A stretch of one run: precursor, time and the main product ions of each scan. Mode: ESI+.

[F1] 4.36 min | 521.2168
237.195 [1707] / 253.000 [1353] / 291.273 [1808] / 448.766 [2541] / 463.146 [2270] / 464.326 [1262] / 465.138 [1499] / 479.188 [1976] / 485.918 [1233] / 491.363 [2406] / 493.200 [1996] / 502.581 [9066] / 503.390 [10000] / 504.306 [3664]

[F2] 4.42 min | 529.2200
127.015 [9194] / 129.020 [1764] / 189.031 [2191] / 197.057 [1805] / 227.068 [8843] / 228.071 [4807] / 229.072 [4690] / 241.062 [1768] / 245.094 [3860] / 246.097 [3499] / 247.099 [2277] / 401.209 [2583] / 402.212 [4077] / 403.215 [10000]

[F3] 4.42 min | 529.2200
127.012 [595] / 197.084 [318] / 227.047 [4387] / 228.036 [2318] / 229.022 [1781] / 372.252 [201] / 373.270 [232] / 401.224 [2839] / 402.227 [6235] / 403.199 [10000] / 472.247 [384] / 473.148 [607]

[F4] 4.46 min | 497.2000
181.026 [2289] / 195.042 [7949] / 196.045 [3887] / 197.046 [2238] / 313.119 [1855] / 314.123 [3413] / 315.126 [1698] / 369.182 [1918] / 370.186 [6372] / 371.188 [4333] / 439.128 [1779] / 440.132 [10000] / 441.133 [9390] / 497.197 [7090]

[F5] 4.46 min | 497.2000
195.061 [380] / 369.227 [224] / 370.193 [923] / 371.191 [465] / 439.314 [2495] / 440.191 [10000] / 441.080 [6416]

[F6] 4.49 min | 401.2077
189.017 [3059] / 241.122 [558] / 245.027 [10000] / 245.805 [344] / 301.115 [501] / 345.174 [348]

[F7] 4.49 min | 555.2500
255.056 [855] / 429.187 [1481] / 495.219 [3098] / 496.142 [10000] / 497.161 [6387] / 497.989 [217] / 527.226 [453] / 537.158 [261]

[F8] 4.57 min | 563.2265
165.031 [218] / 181.026 [245] / 195.042 [3032] / 245.094 [201] / 283.110 [251] / 313.120 [718] / 369.182 [2086] / 439.128 [7480] / 495.191 [10000]

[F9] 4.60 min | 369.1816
181.019 [5405] / 313.142 [10000] / 327.214 [216] / 369.187 [3940]

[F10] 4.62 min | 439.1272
165.026 [329] / 194.998 [10000] / 259.072 [229] / 283.114 [277] / 313.075 [4934] / 383.010 [3291]

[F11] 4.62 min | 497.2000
181.026 [1730] / 195.042 [9834] / 196.045 [4993] / 197.046 [3337] / 313.120 [1257] / 314.123 [2402] / 315.125 [1276] / 369.182 [1528] / 370.186 [4487] / 371.188 [3315] / 439.129 [1669] / 440.132 [8228] / 441.133 [10000] / 497.197 [6758]

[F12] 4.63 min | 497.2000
195.023 [547] / 196.067 [242] / 370.164 [686] / 371.165 [355] / 439.220 [2262] / 440.184 [10000] / 441.091 [8477]

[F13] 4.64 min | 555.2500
255.188 [534] / 429.218 [534] / 495.213 [3130] / 496.188 [10000] / 497.162 [7993] / 498.166 [305] / 525.326 [211] / 527.252 [233] / 537.231 [398]

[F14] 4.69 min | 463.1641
147.088 [223] / 188.982 [694] / 245.036 [686] / 253.102 [949] / 274.973 [4938] / 309.114 [323] / 313.102 [464] / 351.009 [2516] / 406.234 [559] / 407.044 [10000]

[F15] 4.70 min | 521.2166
137.029 [3749] / 207.141 [4123] / 285.175 [3446] / 303.303 [8381] / 452.520 [4970] / 459.349 [5945] / 461.213 [5874] / 463.201 [4256] / 465.103 [4053] / 476.482 [4729] / 485.314 [10000] / 502.873 [9724] / 503.474 [8923] / 504.485 [8062]

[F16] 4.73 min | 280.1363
88.110 [1272] / 128.115 [5898] / 129.101 [215] / 149.012 [1147] / 150.096 [1257] / 165.102 [9072] / 168.059 [351] / 180.024 [761] / 193.129 [2267] / 205.248 [3462] / 206.053 [10000] / 262.241 [331] / 263.062 [1151]

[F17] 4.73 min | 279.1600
128.107 [820] / 149.023 [10000] / 165.073 [3352] / 180.221 [235] / 193.068 [250] / 205.085 [217]

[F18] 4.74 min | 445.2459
319.289 [3226] / 359.910 [925] / 363.259 [927] / 369.329 [1242] / 371.181 [1127] / 385.368 [2403] / 387.236 [2716] / 389.285 [2087] / 409.256 [1191] / 417.502 [1066] / 427.216 [4213] / 428.032 [886] / 429.156 [10000] / 436.797 [3503]

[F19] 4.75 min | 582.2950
485.213 [497] / 495.268 [10000] / 509.275 [1119] / 514.716 [531] / 519.259 [519] / 521.535 [886] / 522.452 [1180] / 523.189 [1177] / 524.324 [748] / 525.261 [583] / 537.471 [712] / 547.314 [1053] / 564.293 [1455] / 565.377 [2256]

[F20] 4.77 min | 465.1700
147.117 [1492] / 148.120 [1411] / 163.016 [509] / 189.031 [594] / 245.094 [578] / 246.097 [710] / 275.008 [8147] / 276.012 [3928] / 277.013 [760] / 351.039 [520] / 352.043 [830] / 407.103 [397] / 408.106 [1641] / 465.170 [10000]

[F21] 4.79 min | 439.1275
164.957 [379] / 194.992 [10000] / 245.032 [211] / 259.105 [270] / 313.161 [2036] / 327.141 [205] / 380.964 [249] / 383.041 [3345] / 397.178 [252] / 409.110 [201] / 421.298 [631]

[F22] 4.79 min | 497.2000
165.031 [1268] / 195.042 [10000] / 196.045 [4866] / 197.046 [4707] / 245.094 [733] / 246.097 [459] / 247.099 [413] / 315.125 [421] / 370.187 [613] / 371.189 [880] / 439.129 [525] / 440.131 [3394] / 441.133 [9014] / 497.196 [5254]

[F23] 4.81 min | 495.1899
127.015 [372] / 165.031 [1147] / 181.026 [444] / 189.031 [492] / 195.042 [10000] / 211.073 [511] / 229.099 [295] / 245.094 [975] / 283.110 [280] / 313.120 [792] / 369.185 [1401] / 383.066 [427] / 439.128 [6143] / 495.191 [2739]

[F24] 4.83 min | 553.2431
127.015 [683] / 195.042 [628] / 211.072 [1487] / 239.032 [4883] / 253.047 [8286] / 369.218 [2295] / 371.126 [4631] / 427.188 [10000] / 439.128 [1116] / 483.971 [380] / 493.066 [767] / 495.185 [2407] / 495.241 [1024] / 497.135 [2925]

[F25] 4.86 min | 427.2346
129.043 [918] / 185.056 [5977] / 203.151 [2507] / 269.299 [5254] / 297.260 [2715] / 315.274 [10000] / 367.244 [2729] / 369.278 [1259] / 386.148 [923] / 395.328 [1072] / 409.238 [5903] / 410.311 [6318] / 418.331 [1140] / 427.236 [4045]

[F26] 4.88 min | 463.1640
179.013 [550] / 245.069 [392] / 252.965 [249] / 274.944 [1691] / 350.976 [938] / 407.097 [10000] / 463.170 [9727]

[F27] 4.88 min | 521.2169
303.207 [1157] / 404.797 [1118] / 447.845 [2156] / 451.112 [1560] / 453.360 [1641] / 461.172 [3508] / 463.385 [10000] / 465.538 [2629] / 475.413 [1481] / 480.796 [1348] / 488.522 [1378] / 494.913 [1547] / 503.130 [7109] / 504.057 [3445]

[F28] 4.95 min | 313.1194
83.049 [5664] / 175.034 [2583] / 183.053 [254] / 201.128 [241] / 227.103 [984] / 231.130 [501] / 239.064 [674] / 253.234 [798] / 255.021 [361] / 256.998 [10000] / 271.068 [559] / 277.149 [311] / 283.119 [386] / 295.256 [1620]

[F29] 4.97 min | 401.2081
188.982 [2996] / 241.019 [540] / 245.080 [10000] / 301.037 [608] / 345.142 [555]

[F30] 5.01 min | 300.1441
81.032 [1654] / 90.042 [8917] / 168.010 [2477] / 199.108 [1935] / 240.223 [2089] / 241.075 [1756] / 244.152 [7861] / 253.187 [1430] / 256.167 [2331] / 257.848 [2002] / 261.925 [1177] / 264.722 [1898] / 282.268 [8095] / 283.175 [10000]

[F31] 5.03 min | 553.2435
467.038 [203] / 468.229 [407] / 484.208 [254] / 493.064 [1677] / 494.258 [534] / 495.181 [10000] / 497.263 [264] / 508.213 [210] / 516.997 [291] / 535.125 [1127] / 536.207 [311] / 543.909 [207]

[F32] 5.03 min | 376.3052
95.085 [302] / 127.041 [280] / 135.116 [452] / 153.016 [283] / 209.054 [276] / 217.054 [1306] / 235.064 [2590] / 261.043 [10000] / 263.047 [919] / 264.050 [1880] / 279.054 [5444] / 319.110 [931] / 320.113 [4575] / 322.878 [285]

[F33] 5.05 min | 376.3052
127.009 [378] / 133.049 [946] / 151.073 [10000] / 261.007 [1234] / 313.180 [379] / 316.267 [845] / 316.991 [854] / 318.295 [431] / 319.205 [1058] / 320.217 [3481] / 321.183 [523] / 341.354 [6040] / 358.219 [1606] / 359.151 [1594]

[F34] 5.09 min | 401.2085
188.973 [3132] / 241.103 [510] / 245.023 [10000] / 301.241 [461] / 345.153 [931]

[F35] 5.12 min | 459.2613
221.162 [933] / 301.191 [3352] / 339.242 [1074] / 374.944 [2012] / 387.130 [2333] / 399.070 [4087] / 401.055 [3552] / 403.115 [3752] / 415.360 [4348] / 418.111 [996] / 440.525 [1866] / 441.323 [10000] / 442.305 [2323] / 450.457 [5308]

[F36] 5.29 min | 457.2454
98.096 [417] / 104.039 [211] / 118.031 [232] / 136.042 [517] / 148.999 [212] / 156.138 [10000] / 157.142 [1460] / 213.007 [209] / 247.100 [350] / 357.145 [409] / 372.165 [509] / 399.176 [230]

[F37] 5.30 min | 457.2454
156.077 [10000] / 157.178 [1975] / 324.138 [806] / 372.049 [2209] / 397.144 [4041] / 398.217 [1300] / 399.269 [2444] / 412.702 [947] / 413.390 [1208] / 416.169 [825] / 438.398 [1009] / 439.204 [2971] / 440.059 [1447] / 447.876 [793]

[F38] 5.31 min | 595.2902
133.086 [348] / 162.182 [338] / 213.054 [841] / 235.108 [430] / 245.094 [756] / 371.164 [343] / 392.173 [320] / 409.106 [982] / 425.112 [5654] / 469.555 [345] / 481.175 [10000] / 537.262 [751] / 539.228 [1675] / 556.478 [305]

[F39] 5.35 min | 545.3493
245.130 [3611] / 345.337 [1486] / 387.315 [1278] / 388.861 [921] / 419.245 [10000] / 471.370 [949] / 478.476 [1550] / 485.144 [3765] / 487.086 [1671] / 489.239 [1664] / 503.274 [826] / 528.215 [1313] / 529.343 [859] / 536.379 [1732]

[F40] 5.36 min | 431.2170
189.059 [220] / 245.106 [5479] / 301.148 [3665] / 313.155 [784] / 375.199 [10000]

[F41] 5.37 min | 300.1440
106.056 [228] / 116.144 [289] / 168.144 [680] / 224.068 [395] / 241.143 [951] / 242.066 [471] / 254.255 [1146] / 256.243 [284] / 260.001 [287] / 281.246 [236] / 282.230 [1996] / 283.267 [2482] / 284.202 [395] / 300.140 [10000]

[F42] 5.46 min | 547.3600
237.158 [1066] / 253.158 [466] / 421.274 [518] / 449.087 [450] / 457.168 [540] / 487.263 [5037] / 488.277 [2005] / 489.141 [935] / 503.203 [510] / 511.057 [891] / 528.674 [1410] / 529.372 [8245] / 530.318 [10000] / 538.289 [995]

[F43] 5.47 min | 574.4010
100.090 [3127] / 152.110 [3325] / 188.127 [3520] / 191.862 [3699] / 194.917 [3558] / 196.908 [3311] / 305.716 [3014] / 342.043 [3153] / 347.797 [3591] / 398.150 [4008] / 498.039 [3650] / 500.180 [4491] / 516.231 [10000] / 562.706 [3770]

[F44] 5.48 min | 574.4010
254.216 [620] / 311.224 [479] / 488.347 [1232] / 514.121 [1221] / 515.174 [656] / 516.226 [1372] / 517.204 [528] / 529.390 [400] / 530.351 [456] / 532.372 [468] / 538.282 [600] / 556.256 [2396] / 557.205 [10000] / 565.579 [1879]

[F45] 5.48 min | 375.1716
263.047 [4753] / 319.110 [10000] / 375.172 [6348]

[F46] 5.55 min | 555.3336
429.434 [4137] / 470.184 [2971] / 471.260 [3723] / 487.299 [4343] / 493.244 [2515] / 494.422 [2805] / 495.287 [10000] / 496.179 [3573] / 497.176 [4676] / 519.138 [3253] / 523.444 [4236] / 537.421 [8194] / 538.404 [6591] / 546.825 [6082]

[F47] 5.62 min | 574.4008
127.078 [5686] / 155.870 [4524] / 156.070 [4783] / 178.950 [6168] / 207.060 [5414] / 222.994 [5607] / 225.040 [4534] / 360.307 [5249] / 375.152 [10000] / 386.046 [5382] / 464.925 [5186] / 494.006 [6382]

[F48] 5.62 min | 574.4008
425.301 [1134] / 488.312 [1067] / 489.311 [769] / 514.430 [1198] / 515.166 [1018] / 516.243 [2170] / 517.397 [1218] / 525.089 [600] / 529.888 [767] / 555.848 [1758] / 556.620 [2924] / 557.332 [10000] / 565.254 [1861] / 565.933 [725]

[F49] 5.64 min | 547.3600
237.108 [340] / 403.432 [400] / 465.322 [357] / 487.218 [3567] / 488.288 [1240] / 489.227 [722] / 491.207 [334] / 511.222 [644] / 514.735 [349] / 529.343 [8170] / 530.432 [10000] / 531.405 [628] / 537.853 [1059] / 538.626 [6452]

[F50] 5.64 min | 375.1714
263.047 [4712] / 319.109 [10000] / 375.172 [6309]

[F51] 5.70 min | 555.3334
457.119 [1828] / 473.099 [1940] / 487.130 [5154] / 488.323 [2691] / 492.309 [1843] / 495.133 [10000] / 496.210 [3428] / 497.187 [4214] / 520.186 [2358] / 523.391 [1517] / 537.253 [9184] / 538.356 [4803] / 546.820 [5699] / 547.547 [1563]

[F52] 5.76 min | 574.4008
133.085 [3968] / 135.065 [3198] / 137.851 [2991] / 143.820 [4411] / 163.113 [4494] / 211.131 [3449] / 241.102 [4762] / 294.278 [4041] / 333.929 [3671] / 375.158 [10000] / 424.966 [3813] / 425.266 [4544] / 510.480 [4130] / 516.234 [8869]

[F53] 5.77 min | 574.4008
381.341 [748] / 404.388 [708] / 425.341 [947] / 431.253 [1000] / 432.273 [1375] / 487.252 [1855] / 488.422 [3264] / 514.171 [864] / 516.375 [2986] / 539.223 [1043] / 551.355 [879] / 556.408 [10000] / 557.410 [5552] / 565.980 [757]

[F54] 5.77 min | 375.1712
263.047 [4612] / 319.109 [10000] / 375.172 [6240]

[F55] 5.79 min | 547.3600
431.212 [234] / 475.325 [1588] / 487.330 [994] / 488.277 [427] / 516.300 [230] / 529.336 [2423] / 530.362 [2196] / 538.198 [10000] / 538.857 [2600]

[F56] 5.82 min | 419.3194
133.084 [418] / 134.090 [359] / 149.079 [204] / 150.085 [235] / 162.110 [2271] / 163.117 [4548] / 190.083 [688] / 191.089 [9136] / 191.111 [232] / 192.095 [10000] / 208.116 [401] / 209.122 [6768] / 372.309 [461] / 373.315 [754]

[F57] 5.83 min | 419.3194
162.091 [273] / 163.088 [651] / 190.074 [223] / 191.079 [1366] / 192.055 [1274] / 208.168 [1159] / 209.076 [10000] / 372.320 [729] / 373.281 [1028] / 400.294 [1644] / 401.283 [2595]

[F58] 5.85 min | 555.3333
415.353 [2854] / 465.340 [3677] / 481.337 [2797] / 482.765 [2964] / 487.430 [10000] / 495.391 [8556] / 497.345 [5887] / 499.214 [4739] / 525.458 [3222] / 532.536 [3277] / 537.392 [8734] / 538.400 [6284] / 546.920 [3119] / 549.202 [3055]

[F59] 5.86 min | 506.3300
103.033 [236] / 148.948 [252] / 241.053 [243] / 263.039 [314] / 320.113 [424] / 321.116 [305] / 375.001 [262] / 375.174 [572] / 376.176 [5444] / 377.178 [7788] / 432.237 [2783] / 433.241 [10000] / 438.895 [286] / 489.304 [4854]

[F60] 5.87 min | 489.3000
235.276 [280] / 242.045 [262] / 273.975 [251] / 291.308 [248] / 320.112 [1316] / 321.114 [1316] / 353.895 [239] / 359.730 [338] / 375.170 [959] / 376.176 [5508] / 377.178 [10000] / 415.180 [350] / 433.239 [1476] / 450.910 [245]

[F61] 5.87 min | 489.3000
376.136 [763] / 377.117 [1021] / 431.199 [524] / 432.244 [3943] / 433.181 [10000]

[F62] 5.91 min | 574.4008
263.145 [2061] / 273.727 [1392] / 337.264 [1745] / 365.170 [1656] / 431.681 [2523] / 487.525 [5222] / 488.363 [4751] / 497.142 [1797] / 527.188 [1616] / 532.991 [1281] / 541.489 [3204] / 556.400 [10000] / 557.349 [9760] / 565.358 [4801]

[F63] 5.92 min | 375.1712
263.047 [4539] / 319.109 [10000] / 375.172 [6211]

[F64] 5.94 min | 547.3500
432.218 [650] / 475.164 [816] / 487.241 [7788] / 488.337 [3328] / 489.212 [928] / 491.164 [949] / 509.189 [637] / 516.765 [532] / 527.260 [627] / 528.151 [854] / 529.322 [8910] / 530.422 [8963] / 538.171 [10000] / 538.925 [1164]

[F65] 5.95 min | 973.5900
262.992 [406] / 319.056 [931] / 375.111 [5229] / 431.140 [4399] / 487.196 [10000]

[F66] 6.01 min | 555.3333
435.416 [1967] / 487.253 [8036] / 488.474 [3655] / 495.258 [10000] / 496.278 [1976] / 497.170 [3089] / 499.483 [1817] / 511.567 [2622] / 512.447 [2003] / 519.263 [2294] / 519.965 [1747] / 537.373 [9704] / 538.346 [6580] / 546.922 [7976]

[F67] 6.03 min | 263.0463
105.022 [369] / 107.026 [285] / 121.155 [337] / 123.151 [368] / 135.079 [344] / 149.080 [595] / 151.093 [892] / 161.131 [653] / 163.215 [812] / 175.210 [697] / 183.203 [483] / 193.133 [433] / 202.910 [390] / 245.280 [10000]

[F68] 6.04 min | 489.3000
375.151 [216] / 376.144 [997] / 377.122 [1156] / 431.310 [660] / 432.265 [5107] / 433.198 [10000] / 471.270 [2494] / 472.293 [2859]

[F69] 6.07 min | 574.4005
472.970 [1396] / 481.218 [8436] / 481.946 [1289] / 485.363 [1393] / 487.263 [4349] / 488.404 [10000] / 503.304 [1389] / 518.174 [1523] / 527.443 [1170] / 545.347 [1061] / 555.592 [1617] / 556.396 [4379] / 557.477 [3115] / 565.306 [1029]

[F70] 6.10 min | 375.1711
263.047 [7007] / 319.109 [10000] / 375.172 [4050]

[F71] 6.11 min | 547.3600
219.263 [599] / 237.275 [430] / 257.045 [594] / 360.408 [543] / 383.272 [396] / 431.339 [1343] / 432.189 [1210] / 487.238 [10000] / 488.271 [6042] / 490.273 [484] / 491.103 [847] / 529.369 [3922] / 530.326 [6752] / 538.291 [2047]

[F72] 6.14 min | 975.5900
263.019 [553] / 264.087 [284] / 319.090 [1114] / 320.100 [836] / 375.172 [4648] / 376.150 [4265] / 377.181 [1343] / 431.197 [3376] / 432.245 [3782] / 433.237 [1633] / 487.304 [6445] / 488.315 [10000] / 489.294 [4275]

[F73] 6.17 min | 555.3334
322.317 [1173] / 414.705 [1359] / 431.337 [600] / 483.095 [1100] / 487.995 [10000] / 488.656 [3062] / 495.377 [770] / 517.601 [981] / 525.798 [602] / 536.833 [1257] / 537.491 [3835] / 538.378 [2546] / 546.573 [2917] / 555.327 [5283]

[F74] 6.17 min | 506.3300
103.124 [386] / 267.712 [476] / 345.137 [491] / 351.755 [412] / 374.142 [414] / 375.153 [1113] / 376.175 [6938] / 377.178 [9043] / 405.826 [450] / 432.236 [3101] / 433.240 [10000] / 452.304 [401] / 454.224 [389] / 489.302 [5752]

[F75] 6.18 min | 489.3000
144.906 [466] / 167.900 [395] / 174.951 [420] / 259.098 [392] / 263.041 [587] / 320.113 [1362] / 321.115 [881] / 375.158 [1453] / 376.175 [6396] / 377.178 [10000] / 377.342 [379] / 431.231 [559] / 433.098 [662] / 433.243 [1471]

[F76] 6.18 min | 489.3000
376.153 [813] / 377.149 [1012] / 431.356 [512] / 432.244 [3733] / 433.211 [10000]

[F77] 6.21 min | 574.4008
279.934 [1456] / 359.073 [1562] / 481.187 [1205] / 487.370 [2454] / 488.426 [4923] / 516.174 [1560] / 539.365 [1607] / 553.352 [1865] / 555.714 [1579] / 556.343 [2874] / 557.432 [2024] / 559.595 [1373] / 565.287 [10000] / 566.020 [6327]

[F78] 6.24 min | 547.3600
257.059 [1093] / 484.559 [286] / 487.235 [3049] / 488.281 [925] / 489.366 [500] / 491.319 [733] / 503.453 [652] / 505.373 [386] / 511.148 [352] / 517.325 [335] / 529.334 [5068] / 530.444 [10000] / 538.123 [956] / 538.851 [347]

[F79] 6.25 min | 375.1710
263.046 [4302] / 319.109 [10000] / 375.172 [5747]

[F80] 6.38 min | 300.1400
83.080 [1426] / 170.201 [938] / 197.222 [1043] / 211.187 [1136] / 215.076 [778] / 226.268 [1576] / 240.042 [2260] / 241.086 [5010] / 258.723 [967] / 264.279 [4857] / 265.287 [1036] / 281.019 [1630] / 282.182 [7897] / 283.157 [10000]

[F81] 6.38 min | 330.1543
145.104 [757] / 186.058 [1263] / 258.098 [142] / 268.263 [1384] / 269.267 [465] / 330.155 [10000]

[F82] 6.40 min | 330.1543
186.039 [313] / 268.260 [10000] / 269.235 [3398] / 270.169 [615] / 312.180 [461] / 313.211 [231]

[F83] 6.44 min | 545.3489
124.996 [410] / 184.058 [9976] / 185.006 [2135] / 345.235 [602] / 405.375 [478] / 419.305 [472] / 485.119 [2434] / 486.260 [1749] / 487.158 [1548] / 501.160 [406] / 509.081 [651] / 526.368 [2245] / 527.373 [10000] / 528.346 [807]

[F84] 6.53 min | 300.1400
91.091 [1633] / 171.124 [2394] / 200.175 [2355] / 208.999 [2332] / 211.169 [3160] / 224.189 [1821] / 232.099 [2526] / 240.147 [3875] / 241.151 [5488] / 245.172 [1790] / 254.244 [2013] / 256.225 [5583] / 257.256 [1870] / 283.332 [10000]

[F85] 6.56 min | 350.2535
115.094 [1505] / 117.073 [437] / 133.104 [543] / 135.084 [319] / 143.089 [1526] / 171.120 [10000] / 218.157 [765] / 350.254 [1007]

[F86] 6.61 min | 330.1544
145.104 [745] / 186.058 [1211] / 187.112 [1061] / 188.115 [443] / 227.143 [74] / 258.098 [136] / 268.264 [96] / 269.190 [217] / 270.193 [150] / 330.155 [10000]

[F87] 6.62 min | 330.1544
187.100 [10000] / 188.095 [4114] / 227.155 [444] / 228.241 [323] / 269.145 [3982] / 270.131 [4070] / 312.226 [265] / 313.267 [207]

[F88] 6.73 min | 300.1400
80.995 [682] / 124.032 [769] / 155.136 [746] / 168.157 [808] / 211.191 [1950] / 214.860 [817] / 225.095 [872] / 240.100 [2343] / 241.073 [1050] / 257.311 [1239] / 264.732 [1308] / 282.270 [10000] / 283.178 [8131] / 285.239 [2155]

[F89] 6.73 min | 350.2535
115.094 [1490] / 117.073 [438] / 133.104 [561] / 135.084 [298] / 143.089 [1539] / 144.120 [202] / 171.120 [10000] / 218.157 [790] / 350.254 [992]

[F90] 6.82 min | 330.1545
145.120 [914] / 148.102 [1036] / 186.092 [4341] / 207.116 [979] / 256.249 [800] / 258.092 [979] / 270.241 [10000] / 271.092 [1717] / 272.057 [1558] / 273.030 [788] / 274.120 [816] / 311.161 [2656] / 312.240 [8600] / 313.326 [3051]

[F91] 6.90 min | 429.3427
117.146 [385] / 163.195 [1207] / 191.126 [1613] / 318.880 [1231] / 341.084 [1400] / 369.242 [1002] / 371.225 [10000] / 372.268 [672] / 383.291 [417] / 393.279 [477] / 397.479 [525] / 400.381 [331] / 401.345 [6509] / 411.335 [2310]

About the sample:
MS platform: LTQ Velos ETD
Run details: run type: pooled QC; method: lipidomics LC-MS/MS positive mode
Study: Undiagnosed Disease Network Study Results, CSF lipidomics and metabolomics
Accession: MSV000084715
